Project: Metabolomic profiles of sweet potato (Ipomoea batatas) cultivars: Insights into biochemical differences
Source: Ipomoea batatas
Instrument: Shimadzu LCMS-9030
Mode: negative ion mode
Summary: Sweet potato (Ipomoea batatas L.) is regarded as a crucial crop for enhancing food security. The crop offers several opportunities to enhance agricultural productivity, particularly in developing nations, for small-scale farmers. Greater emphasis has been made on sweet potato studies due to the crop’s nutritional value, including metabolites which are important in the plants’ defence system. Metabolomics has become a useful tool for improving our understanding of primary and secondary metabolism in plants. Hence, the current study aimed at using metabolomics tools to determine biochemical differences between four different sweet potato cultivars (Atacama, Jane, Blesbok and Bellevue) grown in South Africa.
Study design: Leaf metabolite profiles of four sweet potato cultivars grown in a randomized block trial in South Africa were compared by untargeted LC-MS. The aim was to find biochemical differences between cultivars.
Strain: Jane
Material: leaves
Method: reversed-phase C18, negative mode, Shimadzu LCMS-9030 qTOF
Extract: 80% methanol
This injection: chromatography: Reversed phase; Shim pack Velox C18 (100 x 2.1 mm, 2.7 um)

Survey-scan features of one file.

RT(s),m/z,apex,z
284,564.3340,1.2e3,-
284,653.1847,1.6e3,-
284,875.3713,1.1e3,-
284,581.2837,2.4e3,-
284,800.4025,1.3e3,-
285,577.2781,1.4e3,-
285,683.2742,4.4e3,1
285,543.3184,1.7e3,-
285,481.2022,3.8e3,1
285,322.2026,1.1e3,-
285,799.3986,2.9e3,-
285,564.3497,2.1e3,-
286,365.1644,1.6e3,-
286,728.2665,3.3e3,1
286,531.2246,2.1e3,-
286,603.1227,1.2e3,-
286,641.2627,2.6e3,1
286,576.2177,1.7e3,-
286,577.2774,1.1e3,-
286,647.4296,1.8e3,-
286,537.2792,1.3e3,-
287,670.2590,1.4e3,-
287,519.3781,1.3e3,-
287,947.4368,2.3e3,1
287,575.2144,4.5e3,-
287,819.3673,1.7e3,1
287,619.2673,1.5e3,-
288,207.1391,4.3e3,1
288,786.3868,1.5e3,-
288,515.2485,1.3e3,-
288,727.3771,3.2e3,-
288,547.2493,1.2e3,-
288,890.4339,1.2e3,-
288,785.3834,3.7e3,-
288,479.2087,2.6e3,-
288,913.4698,1.2e3,1
289,775.3551,3.4e3,1
289,589.2879,1.6e3,-
289,728.3808,1.3e3,-
289,629.2263,1.3e3,-
289,619.2635,2.3e3,-
289,539.2151,2.1e3,-
290,889.4310,2.0e3,-
290,749.3221,1.1e3,-
290,647.4083,1.3e3,-
290,285.2075,1.2e3,-
291,659.2720,1.5e3,1
291,489.2140,1.7e3,-
291,371.0776,2.3e3,-
291,562.2748,3.9e3,-
291,551.2140,1.3e3,1
291,239.1292,1.2e3,-
292,179.0350,1.2e3,-
292,223.1105,1.2e3,-
292,537.2621,3.3e3,-
292,287.2230,2.6e3,1
292,591.3029,2.1e3,-
292,750.3403,1.4e3,-
292,598.2800,1.1e3,-
293,537.1024,4.2e3,-
293,538.2652,1.2e3,-
293,361.1637,2.6e3,-
293,321.1379,3.5e3,-
294,236.1053,2.3e3,-
294,711.2687,1.9e3,-
294,538.2361,1.5e3,-
294,755.2586,1.3e3,-
294,799.3982,1.7e3,1
294,221.1545,1.3e3,-
294,294.1795,3.2e3,1
294,749.3369,2.5e3,-
294,503.0996,1.8e3,1
295,515.2861,2.4e3,-
296,442.1911,2.2e3,1
296,559.2544,1.5e3,-
296,559.2657,1.6e3,-
296,665.2803,1.1e3,-
296,219.0510,1.6e3,-
297,515.2517,1.2e3,-
297,487.3787,1.6e3,-
297,341.2338,1.2e3,-
297,825.3001,1.1e3,-
298,843.4158,1.3e3,-
298,727.3769,1.4e3,-
299,583.2165,4.4e3,1
299,889.4307,1.7e3,-
299,581.2761,1.5e3,-
299,585.1643,1.1e3,-
299,993.4709,3.4e3,-
299,563.2779,2.2e3,-
299,441.2502,2.4e3,1
299,505.2668,1.7e3,-
299,521.2170,1.4e3,-
299,194.0824,1.2e3,-
299,509.2379,2.8e3,1
299,554.2306,2.1e3,-
299,581.2413,1.6e3,-
299,488.4105,1.5e3,-
300,994.4740,2.0e3,-
300,567.2220,1.5e3,-
300,543.1988,1.2e3,-
300,463.2554,1.3e3,-
300,621.2150,2.2e3,-
300,817.3643,1.1e3,-
301,487.3897,3.2e3,1
301,488.3757,1.2e3,-
301,424.0679,1.2e3,-
302,727.2412,3.3e3,1
302,417.1925,1.3e3,-
303,571.3134,3.3e3,-
303,737.3618,2.7e3,-
303,691.3558,1.4e3,1
303,437.2138,1.3e3,-
304,435.2164,3.3e3,-
304,487.3785,1.7e3,-
304,727.3326,1.4e3,1
304,572.3172,1.2e3,-
304,446.2481,3.6e3,1
304,738.3646,1.3e3,-
306,573.3286,2.1e3,1
307,559.2583,1.2e3,-
308,661.2760,1.4e3,-
308,521.2769,1.5e3,-
309,669.2543,1.5e3,1
310,523.2915,1.4e3,-
311,477.2239,1.4e3,1
313,403.1777,1.1e3,-
314,593.1314,2.7e3,-
314,594.1348,1.1e3,-
315,903.4461,3.1e3,1
315,494.2255,1.6e3,-
315,869.4050,1.3e3,-
316,661.2802,1.1e3,-
316,741.3927,2.9e3,-
317,561.2723,4.0e3,1
317,565.2794,3.4e3,1
317,733.3449,2.2e3,-
317,529.3021,1.5e3,1
317,549.1046,2.5e3,1
318,468.2069,1.9e3,1
318,742.3962,1.2e3,-
318,653.4431,1.7e3,1
318,567.2772,1.4e3,-
319,631.3864,4.4e3,1
320,253.1028,1.4e3,-
321,593.2648,2.5e3,-
322,431.1842,2.2e3,-
322,617.3161,1.8e3,-
325,617.3085,2.1e3,1
325,377.1949,1.5e3,-
327,479.2441,1.1e3,-
328,448.2435,2.0e3,-
329,451.2345,1.2e3,-
329,450.2585,2.8e3,-
329,517.1176,2.7e3,1
329,617.2982,2.2e3,-
330,585.2717,1.7e3,-
330,360.2759,1.3e3,-
332,471.2603,2.1e3,1
332,629.2618,1.4e3,-
334,429.2495,1.3e3,-
334,447.1350,2.0e3,-
335,748.3070,2.4e3,-
335,469.2446,1.5e3,-
336,633.4023,2.4e3,-
336,693.3351,2.5e3,-
339,573.2713,1.5e3,-
340,555.2607,4.1e3,1
341,629.2269,2.0e3,1
341,735.3034,1.3e3,-
341,311.2231,1.3e3,-
341,233.1548,1.5e3,-
343,779.3302,1.1e3,-
343,291.1966,2.0e3,-
345,126.9046,2.2e3,-
345,631.2770,1.9e3,-
346,825.4148,1.6e3,1
346,749.3179,2.8e3,1
347,431.2443,1.3e3,1
349,433.2597,1.3e3,-
349,461.2318,2.4e3,1
351,588.2906,1.7e3,-
352,531.2817,1.7e3,-
353,353.1795,1.3e3,-
354,587.2871,4.2e3,-
354,707.3512,4.1e3,1
354,269.1312,1.2e3,-
355,315.2544,1.3e3,-
355,277.1448,1.2e3,-
356,695.3506,2.1e3,-
359,673.2167,1.5e3,1
360,144.9231,1.3e3,-
360,361.1999,3.3e3,-
360,741.1475,1.5e3,-
360,393.1383,1.1e3,-
362,709.3227,1.3e3,1
362,708.3544,1.3e3,-
363,493.2813,4.1e3,-
363,673.3449,1.5e3,-
363,461.2546,3.8e3,1
364,883.4198,3.1e3,-
364,494.2848,1.2e3,-
364,291.1964,1.8e3,-
365,884.4238,1.4e3,-
365,837.4145,1.2e3,-
366,250.1450,2.9e3,1
367,721.2243,2.4e3,-
367,720.2253,4.0e3,-
367,315.2541,1.3e3,-
369,381.2078,1.9e3,-
370,463.2475,2.2e3,-
370,545.2975,2.6e3,1
370,547.2693,2.6e3,1
370,461.2319,1.2e3,-
371,779.3248,4.2e3,-
371,723.8374,2.1e3,-
372,777.2874,4.1e3,-
372,733.2381,1.2e3,1
372,676.2550,1.2e3,-
372,716.4824,1.1e3,-
372,675.5680,1.2e3,3
372,724.6116,1.2e3,-
372,723.7625,1.5e3,-
372,718.0389,1.4e3,-
372,718.9993,1.2e3,-
372,713.5256,1.1e3,-
372,810.3190,4.5e3,1
372,713.4866,2.6e3,-
372,676.5531,2.0e3,-
373,675.6278,2.1e3,1
373,724.0022,1.6e3,-
373,677.0885,1.2e3,-
373,718.3011,1.2e3,-
373,722.9351,3.0e3,1
373,723.5707,2.9e3,-
373,724.2376,2.5e3,1
373,461.1517,1.7e3,-
373,725.5374,1.4e3,2
373,718.1639,1.4e3,-
373,277.1540,1.4e3,-
373,715.5707,1.1e3,-
373,721.8991,4.5e3,-
373,722.8753,4.4e3,-
373,443.1412,4.3e3,1
373,722.7474,4.1e3,-
373,765.3927,3.1e3,1
373,724.0379,2.0e3,-
373,712.6282,1.1e3,-
373,722.8120,4.4e3,2
373,723.7918,3.3e3,2
373,723.6124,3.3e3,-
373,758.3469,2.3e3,1
373,743.3467,2.2e3,-
373,807.4538,2.1e3,-
373,713.5009,2.0e3,-
373,724.9476,1.5e3,2
373,675.6789,1.3e3,-
373,715.4410,1.2e3,-
373,717.5553,1.2e3,-
374,721.7625,4.0e3,-
374,722.9053,3.4e3,1
374,787.3509,2.2e3,-
374,775.3447,1.9e3,-
374,724.8316,1.5e3,2
374,724.6475,1.2e3,-
374,721.6735,4.5e3,-
374,723.3127,2.2e3,3
374,715.1223,1.5e3,-
374,721.1370,1.5e3,-
374,712.5315,1.4e3,-
374,809.4317,1.2e3,-
374,721.7996,4.5e3,2
374,722.7794,4.4e3,-
374,724.5168,3.2e3,-
374,724.1647,1.8e3,1
374,715.5881,1.4e3,2
374,675.7752,1.1e3,2
374,711.9305,1.1e3,-
374,793.4295,1.1e3,-
374,676.9770,2.0e3,-
374,676.6058,1.8e3,-
374,718.4850,1.6e3,-
374,675.9850,1.6e3,-
374,808.5087,1.4e3,-
374,677.1306,1.3e3,-
374,725.2896,1.2e3,-
375,675.6105,1.8e3,-
375,713.4645,1.7e3,-
375,676.6628,1.1e3,-
375,723.7432,4.5e3,-
375,678.3701,3.7e3,-
375,724.4877,2.3e3,2
375,397.0466,2.1e3,-
375,724.8035,2.1e3,-
375,724.5769,1.3e3,3
375,718.3015,1.2e3,-
375,675.3084,1.3e3,3
375,718.4439,1.2e3,-
375,724.3267,2.4e3,-
375,712.4731,2.4e3,-
375,723.8719,2.1e3,-
375,675.9286,1.7e3,-
375,675.2089,1.5e3,-
375,717.7306,1.3e3,-
375,676.6928,1.2e3,-
375,807.4774,4.4e3,-
375,723.4776,3.0e3,-
375,725.6059,1.4e3,-
375,677.2518,1.1e3,-
376,808.4539,2.2e3,-
376,675.2326,1.7e3,-
376,724.4537,1.6e3,-
376,725.0325,1.5e3,-
376,721.1746,1.3e3,-
376,724.5418,2.0e3,-
376,717.2904,1.2e3,3
376,716.1562,1.1e3,-
376,724.2682,3.9e3,-
376,721.2972,3.1e3,-
376,719.2355,1.8e3,-
376,675.7592,1.1e3,-
376,675.4928,2.3e3,-
376,711.5193,2.3e3,-
376,675.5888,1.5e3,-
376,675.9394,1.4e3,-
376,718.3620,1.3e3,2
376,718.7352,1.2e3,-
377,776.2893,3.9e3,-
377,712.4901,3.2e3,1
377,722.4619,1.6e3,-
377,724.8659,1.5e3,-
377,724.7717,1.4e3,-
377,676.2822,1.3e3,-
377,676.1604,1.2e3,-
377,724.1053,1.7e3,-
377,725.5712,1.5e3,-
377,792.3625,1.3e3,-
377,677.0066,1.2e3,-
377,721.2197,1.8e3,-
377,714.4721,1.5e3,-
377,724.6999,1.2e3,-
378,721.6446,3.7e3,-
378,676.3033,1.6e3,-
378,677.1530,1.2e3,-
378,753.2194,2.3e3,1
378,791.1749,1.8e3,-
378,808.4720,2.7e3,-
378,712.4769,1.9e3,-
378,774.2913,1.2e3,-
378,789.1744,3.6e3,-
378,808.5107,1.4e3,-
378,807.4945,2.4e3,-
378,676.4911,2.2e3,-
379,676.1725,1.4e3,-
379,295.2282,1.6e3,-
379,545.2970,1.1e3,-
379,790.1755,2.6e3,-
379,675.6267,1.2e3,-
379,793.4549,1.9e3,-
379,675.2492,1.8e3,-
380,841.3262,1.8e3,1
380,711.5000,4.5e3,-
380,712.5132,1.9e3,-
380,724.2639,1.8e3,-
380,676.5537,1.6e3,-
380,808.4898,1.5e3,-
380,791.3024,2.7e3,-
380,808.5871,1.1e3,-
380,676.2717,1.1e3,-
381,675.2778,1.7e3,3
381,779.2843,1.7e3,-
381,722.4628,1.4e3,-
381,676.2662,1.2e3,-
381,781.3238,1.7e3,-
381,858.3450,1.5e3,-
381,721.6747,2.8e3,-
381,721.8597,3.8e3,-
381,806.3240,2.6e3,-
381,721.2532,2.0e3,-
381,676.4794,1.3e3,-
382,723.7374,2.2e3,-
382,774.2853,1.6e3,-
382,675.2951,1.1e3,-
382,711.4873,4.5e3,1
382,857.3420,3.3e3,-
382,808.5072,1.3e3,1
382,723.5110,3.1e3,1
382,563.2544,2.3e3,1
382,721.2377,2.1e3,-
382,808.4552,2.1e3,-
382,721.2957,2.0e3,-
382,724.5424,1.7e3,-
382,792.3059,1.2e3,-
383,576.2578,3.1e3,-
383,676.4942,2.3e3,-
383,713.4885,2.1e3,-
383,718.2457,1.5e3,-
383,721.2746,2.2e3,-
383,780.3282,2.0e3,-
383,712.4664,1.4e3,-
